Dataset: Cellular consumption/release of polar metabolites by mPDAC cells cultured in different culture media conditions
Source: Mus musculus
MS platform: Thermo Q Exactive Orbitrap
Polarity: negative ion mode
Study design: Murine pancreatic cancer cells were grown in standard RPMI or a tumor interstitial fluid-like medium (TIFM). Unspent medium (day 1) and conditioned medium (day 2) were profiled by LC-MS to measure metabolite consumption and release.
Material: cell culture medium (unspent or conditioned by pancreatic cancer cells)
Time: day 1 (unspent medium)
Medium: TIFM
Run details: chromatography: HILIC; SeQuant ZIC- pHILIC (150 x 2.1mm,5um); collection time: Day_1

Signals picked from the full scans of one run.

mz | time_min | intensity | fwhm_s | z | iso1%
263.057 | 10.37 | 3.6e5 | 7 | - | -
293.101 | 10.37 | 2.7e5 | 12 | - | -
151.064 | 10.39 | 4.5e7 | 14 | 1 | 0
244.061 | 10.39 | 1.7e6 | 13 | 1 | 6
102.057 | 10.39 | 3.3e5 | 25 | - | -
182.060 | 10.39 | 3.3e5 | 13 | - | -
174.042 | 10.41 | 1.7e7 | 12 | 1 | 6
130.052 | 10.41 | 3.2e5 | 11 | - | -
147.044 | 10.41 | 2.5e5 | 13 | - | -
146.047 | 10.43 | 7.2e7 | 7 | - | -
133.053 | 10.43 | 1.5e6 | 15 | - | -
150.061 | 10.43 | 1.3e6 | 13 | - | -
180.992 | 10.43 | 4.2e5 | 11 | - | -
298.118 | 10.43 | 3.6e5 | 11 | - | -
168.029 | 10.43 | 2.5e5 | 16 | - | -
94.981 | 10.45 | 1.3e7 | 7 | - | -
128.036 | 10.45 | 3.1e6 | 15 | 1 | 5
194.050 | 10.45 | 3.0e6 | 11 | - | -
151.070 | 10.45 | 3.3e5 | 12 | - | -
174.090 | 10.47 | 1.4e6 | 13 | 1 | 7
131.084 | 10.47 | 3.8e5 | 12 | - | -
152.048 | 10.49 | 6.5e6 | 13 | - | -
180.110 | 10.49 | 4.4e5 | 13 | - | -
76.032 | 10.53 | 1.0e6 | 9 | - | -
132.031 | 10.55 | 3.1e7 | 6 | - | -
136.045 | 10.57 | 5.0e7 | 6 | - | -
160.063 | 10.57 | 3.6e5 | 12 | - | -
132.026 | 10.59 | 2.7e5 | 13 | - | -
91.051 | 10.61 | 2.5e5 | 13 | - | -
132.031 | 10.63 | 3.8e7 | 11 | 1 | 4
135.041 | 10.63 | 1.4e6 | 13 | - | -
136.039 | 10.63 | 4.0e5 | 9 | - | -
136.049 | 10.63 | 3.4e5 | 13 | 1 | 13
136.050 | 10.63 | 3.1e5 | 14 | 1 | 15
295.079 | 10.63 | 3.0e5 | 9 | - | -
119.018 | 10.63 | 2.8e5 | 17 | - | -
129.020 | 10.65 | 4.1e6 | 5 | - | -
76.971 | 10.65 | 3.5e5 | 14 | - | -
291.065 | 10.65 | 3.5e5 | 9 | - | -
94.981 | 10.69 | 1.4e7 | 13 | - | -
121.034 | 10.69 | 9.7e6 | 12 | - | -
132.028 | 10.69 | 4.2e5 | 7 | - | -
96.978 | 10.69 | 4.0e5 | 127 | - | -
120.030 | 10.69 | 3.6e5 | 12 | - | -
76.040 | 10.71 | 1.2e6 | 7 | - | -
305.998 | 10.71 | 6.2e5 | 18 | - | -
191.021 | 10.71 | 4.9e5 | 39 | - | -
310.011 | 10.73 | 8.9e5 | 18 | - | -
76.971 | 10.73 | 3.1e5 | 12 | - | -
173.039 | 10.73 | 2.6e5 | 12 | - | -
94.981 | 10.75 | 1.4e7 | 9 | - | -
129.020 | 10.75 | 8.1e6 | 11 | 1 | 5
84.010 | 10.75 | 3.4e6 | 31 | - | -
85.030 | 10.75 | 6.1e5 | 12 | 1 | 4
211.077 | 10.75 | 2.7e5 | 12 | - | -
100.986 | 10.77 | 4.4e5 | 121 | - | -
210.030 | 10.78 | 2.4e6 | 12 | 1 | 4
163.036 | 10.78 | 3.0e5 | 14 | - | -
181.046 | 10.80 | 1.2e7 | 13 | - | -
84.010 | 10.80 | 3.1e6 | 5 | - | -
175.026 | 10.80 | 2.4e6 | 12 | 1 | 6
104.000 | 10.80 | 1.3e6 | 28 | - | -
90.019 | 10.80 | 8.3e5 | 7 | - | -
323.031 | 10.80 | 6.5e5 | 13 | 1 | 11
180.043 | 10.80 | 4.0e5 | 13 | - | -
147.031 | 10.86 | 1.5e7 | 7 | 1 | 5
90.020 | 10.86 | 6.5e5 | 6 | - | -
251.005 | 10.86 | 2.8e5 | 11 | - | -
117.020 | 10.88 | 1.4e7 | 12 | 1 | 4
94.981 | 10.88 | 1.4e7 | 8 | - | -
84.010 | 10.88 | 3.2e6 | 11 | - | -
146.047 | 10.90 | 2.9e6 | 15 | - | -
112.053 | 10.90 | 1.7e6 | 30 | 1 | 4
128.036 | 10.90 | 1.4e6 | 37 | - | -
95.981 | 10.90 | 6.2e5 | 9 | - | -
73.030 | 10.90 | 3.5e5 | 11 | - | -
76.971 | 10.90 | 3.4e5 | 18 | - | -
235.955 | 10.96 | 4.8e5 | 14 | - | -
172.959 | 10.98 | 5.3e6 | 11 | - | -
232.927 | 10.98 | 5.1e5 | 10 | - | -
173.959 | 10.98 | 4.6e5 | 12 | 1 | 14
208.936 | 10.98 | 4.0e5 | 12 | - | -
154.949 | 10.98 | 3.4e5 | 11 | - | -
174.956 | 10.98 | 2.8e5 | 11 | - | -
145.015 | 11.02 | 1.1e7 | 5 | - | -
95.981 | 11.02 | 5.8e5 | 14 | - | -
150.032 | 11.08 | 5.9e6 | 10 | - | -
104.000 | 11.08 | 1.1e6 | 7 | - | -
101.025 | 11.08 | 1.1e6 | 10 | 1 | 4
239.019 | 11.08 | 7.5e5 | 10 | 1 | 5
247.033 | 11.08 | 5.4e5 | 11 | - | -
318.982 | 11.08 | 4.1e5 | 8 | 1 | 9
164.040 | 11.08 | 3.9e5 | 10 | 1 | 11
160.026 | 11.08 | 2.9e5 | 10 | 1 | 6
105.039 | 11.08 | 2.8e5 | 10 | - | -
145.015 | 11.10 | 1.6e7 | 6 | 1 | 5
306.992 | 11.12 | 6.0e5 | 7 | - | -
78.960 | 11.12 | 3.8e5 | 6 | - | -
229.014 | 11.14 | 3.7e6 | 10 | 1 | 5
84.010 | 11.14 | 2.7e6 | 8 | - | -
402.981 | 11.14 | 4.1e5 | 6 | 1 | 13
384.970 | 11.14 | 3.6e5 | 6 | 1 | 12
140.013 | 11.16 | 8.2e6 | 12 | 1 | 2
252.926 | 11.16 | 3.9e5 | 5 | - | -
459.035 | 11.16 | 2.7e5 | 5 | - | -
386.959 | 11.16 | 2.6e5 | 4 | - | -
326.992 | 11.18 | 1.4e6 | 7 | 1 | 7
237.991 | 11.18 | 4.3e5 | 11 | - | -
96.970 | 11.20 | 1.8e7 | 5 | - | -
78.960 | 11.20 | 1.5e6 | 7 | - | -
334.882 | 11.22 | 3.2e5 | 28 | - | -
424.969 | 11.22 | 2.9e5 | 8 | 1 | 5
84.010 | 11.24 | 3.2e6 | 13 | - | -
196.896 | 11.26 | 3.0e5 | 14 | - | -
96.970 | 11.28 | 2.7e7 | 12 | 1 | 0
194.948 | 11.28 | 1.2e7 | 11 | 1 | 0
292.926 | 11.28 | 6.2e6 | 11 | 1 | 0
176.937 | 11.28 | 2.3e6 | 10 | - | -
78.960 | 11.28 | 1.5e6 | 8 | - | -
390.904 | 11.28 | 1.2e6 | 11 | - | -
512.827 | 11.30 | 3.3e5 | 12 | 1 | 10
488.881 | 11.30 | 2.9e5 | 10 | - | -
133.015 | 11.34 | 8.5e7 | 5 | 1 | 5
137.029 | 11.34 | 1.4e7 | 5 | - | -
78.960 | 11.34 | 1.2e6 | 8 | - | -
610.806 | 11.34 | 2.4e5 | 11 | - | -
228.085 | 11.36 | 2.8e5 | 13 | - | -
136.025 | 11.38 | 4.3e5 | 6 | - | -
133.010 | 11.40 | 8.1e5 | 13 | - | -
115.005 | 11.42 | 4.5e6 | 13 | 1 | 3
230.993 | 11.42 | 2.2e6 | 14 | 1 | 5
275.024 | 11.42 | 7.7e5 | 8 | 1 | 8
279.037 | 11.42 | 2.4e5 | 8 | - | -
133.015 | 11.44 | 1.4e8 | 10 | 1 | 4
137.029 | 11.44 | 2.4e7 | 10 | 1 | 0
119.018 | 11.44 | 7.4e5 | 13 | - | -
136.025 | 11.44 | 6.4e5 | 7 | - | -
235.006 | 11.44 | 3.9e5 | 14 | - | -
71.014 | 11.44 | 3.2e5 | 11 | - | -
259.024 | 11.50 | 5.9e5 | 22 | - | -
357.002 | 11.50 | 2.5e5 | 20 | - | -
321.066 | 11.52 | 3.0e5 | 11 | - | -
179.058 | 11.54 | 4.7e6 | 13 | 1 | 6
128.036 | 11.54 | 1.4e6 | 42 | - | -
316.957 | 11.56 | 3.5e5 | 14 | - | -
84.010 | 11.58 | 2.8e6 | 8 | - | -
277.035 | 11.58 | 4.4e5 | 13 | - | -
94.981 | 11.62 | 5.4e6 | 8 | - | -
254.915 | 11.62 | 1.4e6 | 17 | - | -
133.011 | 11.62 | 2.5e5 | 8 | - | -
314.883 | 11.64 | 5.0e5 | 16 | 1 | 11
314.968 | 11.64 | 4.6e5 | 25 | 1 | 12
84.010 | 11.68 | 2.8e6 | 10 | - | -
236.990 | 11.74 | 5.3e5 | 27 | - | -
174.948 | 11.76 | 2.0e6 | 23 | - | -
252.926 | 11.76 | 1.8e6 | 39 | - | -
330.904 | 11.76 | 7.2e5 | 36 | - | -
234.916 | 11.76 | 4.3e5 | 38 | - | -
312.894 | 11.76 | 3.5e5 | 19 | - | -
348.915 | 11.78 | 7.7e5 | 18 | 1 | 13
426.893 | 11.78 | 3.6e5 | 17 | 1 | 23
270.937 | 11.80 | 3.3e5 | 39 | - | -
94.981 | 11.82 | 5.9e6 | 15 | - | -
262.965 | 11.87 | 6.0e5 | 21 | - | -
104.000 | 11.89 | 9.2e5 | 23 | - | -
132.031 | 11.91 | 4.2e5 | 24 | - | -
175.038 | 11.93 | 9.7e5 | 13 | 1 | 5
187.997 | 11.95 | 3.1e5 | 21 | - | -
425.084 | 11.97 | 1.3e6 | 15 | 1 | 16
340.943 | 11.97 | 2.9e5 | 22 | 1 | 11
259.024 | 11.99 | 2.4e6 | 13 | 1 | 7
98.968 | 11.99 | 3.3e5 | 42 | - | -
184.987 | 12.01 | 3.9e6 | 19 | - | -
84.010 | 12.01 | 2.6e6 | 28 | - | -
337.003 | 12.01 | 3.6e5 | 16 | - | -
366.940 | 12.01 | 3.3e5 | 13 | 1 | 12
288.962 | 12.01 | 2.6e5 | 13 | - | -
226.944 | 12.01 | 2.4e5 | 13 | - | -
432.991 | 12.03 | 4.4e5 | 17 | 1 | 17
94.981 | 12.07 | 6.6e6 | 17 | - | -
194.908 | 12.17 | 4.2e5 | 59 | - | -
84.010 | 12.21 | 2.3e6 | 6 | - | -
173.959 | 12.23 | 3.1e5 | 35 | - | -
208.936 | 12.23 | 2.4e5 | 16 | - | -
172.959 | 12.25 | 3.1e6 | 29 | - | -
232.927 | 12.27 | 4.0e5 | 34 | - | -
94.981 | 12.33 | 7.0e6 | 6 | - | -
84.010 | 12.35 | 2.3e6 | 6 | - | -
94.981 | 12.37 | 7.8e6 | 28 | - | -
78.960 | 12.37 | 9.3e5 | 8 | - | -
340.943 | 12.37 | 5.0e5 | 15 | 1 | 11
418.921 | 12.37 | 3.0e5 | 15 | 1 | 20
166.976 | 12.39 | 8.7e6 | 13 | 1 | 3
244.954 | 12.39 | 2.2e6 | 13 | 1 | 2
322.933 | 12.39 | 8.6e5 | 15 | - | -
611.152 | 12.45 | 7.5e5 | 15 | 1 | 24
305.071 | 12.47 | 4.4e5 | 15 | 2 | 22
310.905 | 12.53 | 3.0e5 | 32 | - | -
172.959 | 12.57 | 3.2e6 | 6 | - | -
270.927 | 12.63 | 5.9e5 | 7 | - | -
96.961 | 12.65 | 1.1e6 | 6 | - | -
87.009 | 12.69 | 3.6e5 | 7 | - | -
372.974 | 12.71 | 2.3e6 | 11 | 1 | 15
96.961 | 12.71 | 1.2e6 | 8 | - | -
194.929 | 12.73 | 7.5e5 | 7 | - | -
288.989 | 12.73 | 6.6e5 | 8 | - | -
371.978 | 12.73 | 4.9e5 | 12 | - | -
173.011 | 12.75 | 1.7e7 | 12 | 1 | 6
129.020 | 12.75 | 4.1e6 | 12 | 1 | 5
294.996 | 12.75 | 2.7e6 | 17 | 1 | 7
293.999 | 12.77 | 6.6e5 | 16 | - | -
85.030 | 12.77 | 4.9e5 | 12 | - | -
191.010 | 12.77 | 4.8e5 | 18 | - | -
179.031 | 12.77 | 4.4e5 | 13 | - | -
191.049 | 12.77 | 2.9e5 | 7 | - | -
191.035 | 12.77 | 2.5e5 | 17 | - | -
87.009 | 12.79 | 5.9e5 | 14 | - | -
191.021 | 12.81 | 1.6e8 | 20 | 1 | 7
197.041 | 12.81 | 5.9e6 | 19 | - | -
111.010 | 12.81 | 2.3e6 | 18 | - | -
196.038 | 12.83 | 2.5e5 | 17 | - | -
191.012 | 12.85 | 1.1e6 | 19 | - | -
191.033 | 12.85 | 4.4e5 | 19 | - | -
94.981 | 12.91 | 9.2e6 | 32 | - | -
212.061 | 12.95 | 1.1e6 | 12 | - | -
94.981 | 13.03 | 9.5e6 | 6 | - | -
131.084 | 13.03 | 1.4e6 | 16 | 1 | 4
96.978 | 13.03 | 2.4e5 | 86 | - | -
111.010 | 13.07 | 5.0e5 | 19 | - | -
94.981 | 13.11 | 9.5e6 | 10 | - | -
172.959 | 13.13 | 5.4e6 | 24 | - | -
96.971 | 13.13 | 1.3e6 | 55 | - | -
84.010 | 13.25 | 2.1e6 | 23 | - | -
104.000 | 13.35 | 5.5e5 | 122 | - | -
94.981 | 13.39 | 9.4e6 | 29 | - | -
133.015 | 13.39 | 4.4e5 | 51 | - | -
249.027 | 13.39 | 2.9e5 | 13 | 1 | 9
172.959 | 13.43 | 5.4e6 | 5 | - | -
179.031 | 13.56 | 3.9e5 | 12 | - | -
129.020 | 13.58 | 3.4e5 | 15 | 1 | 8
134.037 | 13.58 | 3.3e5 | 12 | - | -
84.010 | 13.60 | 2.0e6 | 21 | - | -
96.978 | 13.62 | 2.8e5 | 39 | - | -
76.971 | 13.68 | 2.8e5 | 13 | - | -
95.981 | 13.76 | 3.7e5 | 11 | - | -
100.986 | 13.92 | 4.8e5 | 21 | - | -
96.978 | 13.96 | 2.8e5 | 22 | - | -
94.981 | 13.98 | 1.0e7 | 12 | - | -
76.971 | 13.98 | 3.2e5 | 10 | - | -
84.010 | 14.00 | 1.9e6 | 13 | - | -
96.971 | 14.00 | 1.1e6 | 133 | - | -
95.981 | 14.00 | 4.4e5 | 29 | - | -
172.959 | 14.10 | 8.5e6 | 58 | - | -
145.099 | 14.10 | 9.4e5 | 19 | 1 | 6
94.981 | 14.24 | 1.0e7 | 17 | - | -
76.971 | 14.24 | 3.1e5 | 15 | - | -
84.010 | 14.40 | 1.8e6 | 21 | - | -
94.981 | 14.44 | 9.7e6 | 16 | - | -
95.981 | 14.44 | 4.3e5 | 7 | - | -
76.971 | 14.44 | 2.6e5 | 5 | - | -
116.929 | 14.50 | 8.6e5 | 19 | - | -
94.981 | 14.54 | 1.0e7 | 12 | 1 | 0
95.981 | 14.54 | 4.1e5 | 6 | - | -
172.959 | 14.58 | 8.7e6 | 20 | - | -
84.010 | 14.58 | 1.7e6 | 19 | - | -
179.126 | 14.66 | 2.6e6 | 19 | - | -
95.981 | 14.66 | 4.8e5 | 7 | - | -
76.971 | 14.68 | 3.0e5 | 24 | - | -
94.981 | 14.70 | 1.1e7 | 7 | 1 | 0
94.981 | 14.84 | 1.0e7 | 6 | - | -
84.010 | 14.88 | 1.6e6 | 7 | - | -
76.971 | 15.00 | 2.8e5 | 8 | - | -
76.971 | 15.06 | 3.0e5 | 8 | - | -
172.959 | 15.08 | 5.5e6 | 8 | - | -
94.981 | 15.12 | 1.0e7 | 11 | - | -
100.986 | 15.12 | 5.1e5 | 38 | - | -
117.930 | 15.12 | 2.6e5 | 70 | - | -
95.981 | 15.18 | 4.6e5 | 41 | - | -
84.010 | 15.20 | 1.6e6 | 17 | - | -
76.971 | 15.20 | 2.7e5 | 10 | - | -
192.913 | 15.32 | 3.1e5 | 63 | - | -
194.908 | 15.35 | 7.2e6 | 62 | - | -
116.929 | 15.35 | 2.5e6 | 64 | - | -
272.885 | 15.35 | 1.4e6 | 58 | - | -
273.885 | 15.35 | 2.8e5 | 59 | - | -
196.905 | 15.35 | 2.7e5 | 56 | - | -
195.908 | 15.37 | 1.0e6 | 62 | - | -
76.971 | 15.37 | 2.6e5 | 6 | - | -
84.010 | 15.39 | 1.5e6 | 11 | - | -
94.981 | 15.49 | 1.1e7 | 10 | - | -
76.971 | 15.49 | 3.0e5 | 11 | - | -
84.010 | 15.53 | 1.5e6 | 10 | - | -
104.000 | 15.53 | 3.7e5 | 67 | - | -
94.981 | 15.65 | 1.0e7 | 10 | 1 | 0
76.971 | 15.67 | 2.5e5 | 5 | - | -
94.981 | 15.87 | 1.0e7 | 18 | - | -
76.971 | 15.89 | 2.8e5 | 16 | - | -
94.981 | 15.99 | 1.0e7 | 9 | 1 | 0
96.971 | 15.99 | 7.5e5 | 24 | - | -
95.981 | 15.99 | 4.7e5 | 18 | - | -
116.929 | 16.03 | 1.1e6 | 13 | - | -
100.986 | 16.03 | 4.9e5 | 28 | - | -
76.971 | 16.03 | 3.2e5 | 6 | - | -
100.987 | 16.10 | 4.1e5 | 10 | - | -
94.981 | 16.14 | 1.0e7 | 15 | - | -
116.929 | 16.20 | 8.1e5 | 11 | - | -
95.981 | 16.26 | 4.5e5 | 6 | - | -
100.986 | 16.32 | 4.9e5 | 10 | - | -
76.971 | 16.34 | 2.7e5 | 18 | - | -
